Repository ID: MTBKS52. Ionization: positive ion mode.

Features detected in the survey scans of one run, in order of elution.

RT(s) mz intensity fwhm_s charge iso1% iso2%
907 100.958 2.0e1 11 - - -
907 102.132 1.4e1 7 - - -
907 449.273 1.1e1 6 - - -
907 565.567 1.0e1 4 - - -
908 506.480 1.6e1 4 - - -
908 447.254 1.4e1 6 - - -
908 147.947 1.4e1 6 - - -
908 185.995 1.4e1 4 - - -
908 563.530 1.3e1 6 - - -
908 542.210 9.1e0 7 - - -
909 592.577 2.2e1 4 - - -
909 594.587 2.2e1 6 - - -
909 630.605 1.7e1 5 - - -
909 644.615 1.6e1 3 - - -
909 546.498 1.4e1 4 - - -
909 672.636 1.2e1 6 - - -
909 124.971 8.1e0 3 - - -
909 636.649 2.0e1 3 - - -
909 496.497 1.9e1 3 - - -
909 532.498 1.9e1 6 - - -
909 520.494 1.7e1 3 - - -
909 619.592 1.6e1 6 - - -
909 102.091 1.2e1 3 - - -
909 113.520 1.2e1 4 - - -
909 102.507 1.2e1 5 - - -
909 470.471 1.0e1 4 - - -
909 149.028 8.1e0 6 - - -
910 117.961 2.4e1 10 - - -
910 494.476 1.9e1 15 - - -
910 526.527 1.7e1 4 - - -
910 572.518 1.2e1 3 - - -
910 507.484 6.1e0 5 - - -
910 167.994 1.6e1 5 - - -
910 577.551 1.4e1 3 - - -
910 467.275 8.1e0 5 - - -
910 513.510 6.1e0 7 - - -
911 507.271 3.6e1 5 - - -
911 244.892 2.4e1 9 - - -
911 671.652 1.4e1 4 - - -
911 631.598 1.0e1 5 - - -
911 110.020 2.6e1 20 - - -
911 538.541 2.6e1 7 - - -
911 510.502 2.3e1 5 - - -
911 562.529 2.2e1 10 - - -
911 137.972 1.5e1 4 - - -
911 156.993 1.4e1 3 - - -
911 113.107 7.1e0 5 - - -
911 458.807 7.1e0 4 - - -
912 624.651 1.6e1 4 - - -
912 927.240 1.3e1 5 - - -
912 146.985 2.7e1 5 - - -
912 114.017 2.6e1 28 - - -
912 596.626 2.1e1 6 - - -
912 286.918 1.8e1 3 - - -
912 565.551 1.2e1 3 - - -
913 632.620 1.9e1 10 - - -
913 532.489 1.8e1 5 - - -
913 101.968 1.6e1 5 - - -
913 246.888 1.6e1 6 - - -
913 167.987 1.6e1 8 - - -
913 102.511 1.1e1 7 - - -
913 111.919 1.0e1 4 - - -
913 157.088 7.1e0 5 - - -
913 172.987 6.1e0 6 - - -
913 507.282 3.0e1 6 - - -
913 510.514 2.4e1 5 - - -
913 662.671 2.1e1 4 - - -
913 574.541 2.1e1 12 - - -
913 676.677 1.9e1 5 - - -
913 652.677 1.0e1 3 - - -
913 111.944 6.1e0 4 - - -
914 256.922 2.5e1 4 - - -
914 494.487 1.5e1 7 - - -
914 158.968 1.5e1 7 - - -
914 544.484 1.2e1 3 - - -
914 125.975 9.1e0 8 - - -
914 109.518 7.1e0 6 - - -
914 138.980 3.5e1 18 - - -
914 101.011 3.1e1 6 - - -
914 552.569 2.4e1 4 - - -
914 651.663 1.8e1 3 - - -
914 690.680 1.2e1 6 - - -
914 182.193 1.1e1 5 - - -
914 484.482 1.0e1 5 - - -
914 504.465 1.0e1 8 - - -
914 111.280 8.5e0 6 - - -
915 658.622 2.1e1 8 - - -
915 258.904 1.4e1 8 - - -
915 137.965 1.3e1 3 - - -
915 513.534 1.0e1 3 - - -
915 615.558 8.7e0 4 - - -
915 560.531 1.9e1 5 - - -
915 244.899 1.8e1 6 - - -
915 102.130 1.4e1 5 - - -
915 273.175 8.1e0 4 - - -
916 647.631 1.4e1 8 - - -
916 637.654 1.3e1 7 - - -
916 149.022 9.4e0 3 - - -
916 114.516 6.1e0 3 - - -
916 103.959 1.8e1 8 - - -
916 113.965 1.5e1 4 - - -
916 113.522 9.1e0 7 - - -
917 548.527 2.9e1 5 - - -
917 606.601 2.0e1 5 - - -
917 126.966 7.1e0 5 - - -
917 562.532 2.6e1 5 - - -
917 494.821 2.1e1 6 - - -
917 635.633 1.9e1 3 - - -
917 506.478 1.5e1 5 - - -
918 550.538 3.1e1 11 - - -
918 536.530 2.5e1 7 - - -
918 580.573 2.3e1 6 - - -
918 602.574 2.1e1 9 - - -
918 532.509 1.6e1 4 - - -
918 555.580 1.3e1 5 - - -
918 137.969 1.2e1 4 - - -
918 454.434 6.3e0 5 - - -
918 111.698 5.1e0 3 - - -
918 550.553 3.2e1 5 - - -
918 534.507 2.1e1 4 - - -
918 112.116 1.2e1 5 - - -
919 453.799 2.5e1 4 - - -
919 110.023 2.1e1 8 - - -
919 553.549 1.7e1 4 - - -
919 183.966 1.5e1 4 - - -
919 113.519 1.2e1 4 - - -
919 343.800 4.3e0 4 - - -
919 566.565 3.1e1 5 - - -
919 564.560 2.9e1 9 - - -
920 256.915 2.9e1 7 - - -
920 620.620 2.4e1 16 - - -
920 244.890 2.2e1 6 - - -
920 608.627 2.1e1 4 - - -
920 605.579 1.4e1 3 - - -
920 484.486 1.2e1 6 - - -
920 154.970 9.1e0 6 - - -
920 578.562 3.3e1 4 - - -
920 632.626 2.6e1 7 - - -
920 636.644 2.6e1 5 - - -
920 504.453 1.3e1 6 - - -
920 450.401 9.6e0 4 - - -
920 478.455 7.1e0 5 - - -
920 539.213 7.1e0 3 - - -
921 602.559 1.9e1 4 - - -
921 451.793 1.1e1 5 - - -
921 112.098 1.1e1 4 - - -
921 538.535 3.2e1 4 - - -
921 580.583 3.0e1 10 - - -
921 102.509 1.1e1 9 - - -
921 111.123 4.1e0 5 - - -
922 101.011 3.6e1 12 - - -
922 158.978 2.2e1 5 - - -
922 124.966 1.1e1 13 - - -
922 514.541 9.1e0 4 - - -
922 580.223 8.1e0 7 - - -
922 578.571 3.8e1 5 - - -
922 560.522 2.0e1 8 - - -
922 716.719 9.9e0 4 - - -
922 598.654 9.1e0 6 - - -
922 101.971 8.3e0 3 - - -
923 553.551 1.5e1 4 - - -
923 525.545 1.2e1 4 - - -
923 603.568 1.2e1 8 - - -
923 288.918 5.1e0 3 - - -
923 562.543 3.0e1 9 - - -
923 592.582 2.8e1 13 - - -
923 563.546 2.0e1 9 - - -
923 102.131 1.8e1 10 - - -
923 103.957 1.7e1 3 - - -
923 652.670 1.3e1 6 - - -
923 677.686 1.3e1 5 - - -
923 149.028 8.1e0 4 - - -
924 566.575 2.9e1 6 - - -
924 548.531 2.5e1 8 - - -
924 616.595 2.1e1 7 - - -
924 167.988 1.4e1 4 - - -
924 552.558 3.7e1 12 - - -
924 548.520 3.2e1 14 - - -
924 586.538 1.9e1 10 - - -
924 569.608 1.3e1 3 - - -
925 507.279 3.0e1 9 - - -
925 642.595 1.8e1 10 - - -
925 182.197 1.3e1 4 - - -
925 111.280 8.1e0 7 - - -
925 179.003 6.1e0 4 - - -
925 171.150 5.1e0 5 - - -
925 524.532 3.5e1 13 - - -
925 508.509 1.9e1 4 - - -
925 485.299 7.1e0 8 - - -
926 536.524 2.5e1 3 - - -
926 622.633 2.4e1 4 - - -
926 635.636 1.3e1 5 - - -
926 646.637 2.4e1 7 - - -
926 494.809 1.4e1 4 - - -
926 751.540 9.1e0 2 - - -
927 286.910 2.3e1 8 - - -
927 565.567 1.6e1 6 - - -
927 593.604 1.5e1 3 - - -
927 136.026 1.2e1 6 - - -
927 576.557 3.3e1 5 - - -
